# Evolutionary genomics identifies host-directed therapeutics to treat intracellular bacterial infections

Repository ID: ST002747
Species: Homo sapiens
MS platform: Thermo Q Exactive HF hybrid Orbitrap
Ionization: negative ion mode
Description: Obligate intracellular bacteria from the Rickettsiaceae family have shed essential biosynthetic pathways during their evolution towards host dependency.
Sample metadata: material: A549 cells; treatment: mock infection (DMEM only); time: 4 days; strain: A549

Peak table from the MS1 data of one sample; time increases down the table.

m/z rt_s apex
761.628 453 1.9e5
850.638 453 9.1e5
885.712 453 5.5e5
954.687 453 5.2e5
896.698 453 4.6e5
712.558 453 3.5e5
1220.826 453 3.5e5
697.543 453 2.9e5
820.646 454 1.0e6
806.610 454 6.9e5
834.662 454 1.2e6
971.708 454 6.0e5
957.691 454 4.7e5
832.623 454 3.4e5
786.460 454 2.1e5
892.673 455 4.1e5
675.667 455 2.7e5
865.659 455 2.7e5
1221.829 455 2.6e5
826.400 455 2.5e5
718.601 455 1.9e5
1180.795 455 8.1e5
815.663 455 3.6e5
794.609 455 1.9e5
1048.753 456 3.4e5
812.385 456 2.1e5
651.606 456 1.4e6
728.630 456 1.4e6
637.590 456 1.1e6
644.599 456 6.2e5
713.605 456 4.1e5
870.707 456 4.0e5
437.437 456 3.0e5
647.527 456 2.9e5
687.558 456 2.4e5
691.555 457 1.5e6
687.606 457 1.1e6
1181.799 457 6.6e5
661.543 457 4.5e5
1134.784 457 3.7e5
664.590 457 3.7e5
1276.814 457 2.7e5
666.541 457 2.5e5
657.581 457 4.3e5
805.586 457 3.3e5
1049.758 457 2.1e5
942.679 457 5.5e5
730.640 457 3.3e5
844.692 457 3.3e5
708.547 458 7.9e5
928.663 458 5.1e5
682.529 458 4.9e5
863.647 458 4.4e5
634.590 458 4.0e5
627.560 458 3.9e5
559.348 458 2.1e5
688.554 458 9.3e5
733.612 458 7.1e5
843.660 458 5.3e5
681.525 458 3.6e5
848.621 458 3.3e5
694.601 458 2.4e5
711.633 458 1.9e5
724.646 459 7.1e5
898.700 459 6.8e5
730.579 459 4.5e5
648.594 459 2.7e5
845.611 459 2.1e5
737.607 459 1.9e5
913.712 459 1.9e5
968.697 459 1.9e5
711.591 459 1.3e6
684.571 459 4.8e5
824.421 460 1.9e5
910.694 460 6.4e5
394.263 460 5.4e5
896.678 460 4.3e5
885.679 460 4.1e5
912.710 460 3.9e5
780.565 460 3.3e5
725.647 460 3.2e5
696.599 461 1.6e6
880.682 461 1.0e6
668.578 461 9.6e5
838.596 461 8.6e5
866.666 461 7.0e5
841.571 461 2.4e5
734.559 461 2.3e5
508.350 461 4.3e5
702.603 461 3.3e5
783.369 461 2.7e5
675.610 461 3.7e5
984.739 461 3.2e5
824.580 461 2.6e5
792.584 461 2.6e5
713.572 461 2.4e5
819.591 461 2.4e5
914.733 461 2.0e5
678.606 462 1.4e6
859.658 462 9.7e5
812.619 462 7.1e5
786.602 462 4.3e5
632.600 462 2.8e5
864.612 462 2.7e5
839.676 462 2.0e5
915.728 462 1.8e5
669.580 462 1.4e6
882.708 462 8.5e5
832.648 462 5.5e5
938.689 462 3.6e5
847.696 462 3.3e5
862.637 462 2.0e5
864.676 462 1.8e5
746.596 463 3.0e5
796.578 463 2.7e5
822.596 463 2.5e5
986.759 463 2.1e5
642.561 463 2.0e5
1420.209 463 1.9e5
776.604 463 6.5e5
983.734 463 6.3e5
981.728 463 5.7e5
716.631 463 3.8e5
796.666 463 2.9e5
806.608 464 9.0e5
967.712 464 5.1e5
301.792 464 3.1e5
953.703 464 2.8e5
1011.757 464 2.1e5
1597.298 464 2.0e5
842.674 464 9.5e5
720.627 464 8.8e5
750.587 464 6.6e5
825.681 464 3.8e5
660.595 464 1.9e5
889.719 465 5.8e5
493.360 465 2.4e5
1571.285 465 2.3e5
958.680 465 2.0e5
708.545 465 1.3e6
666.605 465 6.5e5
1032.758 465 5.7e5
836.619 465 4.1e5
316.104 465 2.1e5
828.694 465 2.0e5
732.589 465 5.1e5
652.588 465 3.2e5
637.543 465 3.0e5
674.611 465 2.5e5
1598.303 465 2.4e5
1018.743 465 2.2e5
670.543 466 3.1e5
687.558 466 1.0e6
1009.749 466 9.5e5
717.569 466 6.2e5
673.542 466 6.0e5
760.615 466 2.6e5
862.702 467 1.6e6
942.699 467 1.1e6
704.621 467 7.9e5
718.637 467 7.2e5
849.666 467 6.8e5
748.649 467 4.9e5
681.525 467 4.0e5
735.634 467 2.4e5
888.670 467 1.5e6
903.690 467 1.4e6
731.585 467 7.8e5
714.569 467 3.4e5
689.626 467 2.7e5
897.720 467 2.2e5
749.576 467 2.0e5
1574.300 467 1.9e5
759.611 468 1.0e6
730.413 468 5.6e5
706.631 468 4.1e5
874.612 468 2.5e5
301.794 468 6.5e5
882.462 468 2.8e5
749.652 468 2.7e5
851.665 468 2.7e5
805.625 468 2.4e5
876.680 469 1.3e6
301.786 469 4.5e5
734.633 469 3.4e5
868.446 469 2.1e5
638.543 469 1.8e5
852.696 469 4.2e5
863.705 469 2.3e5
244.065 469 1.9e5
913.721 470 9.7e5
784.620 470 7.9e5
878.687 470 2.3e5
752.642 470 2.0e5
790.435 470 8.6e5
804.451 470 8.2e5
898.698 470 6.7e5
904.694 470 3.8e5
738.627 470 3.1e5
1023.700 470 1.9e5
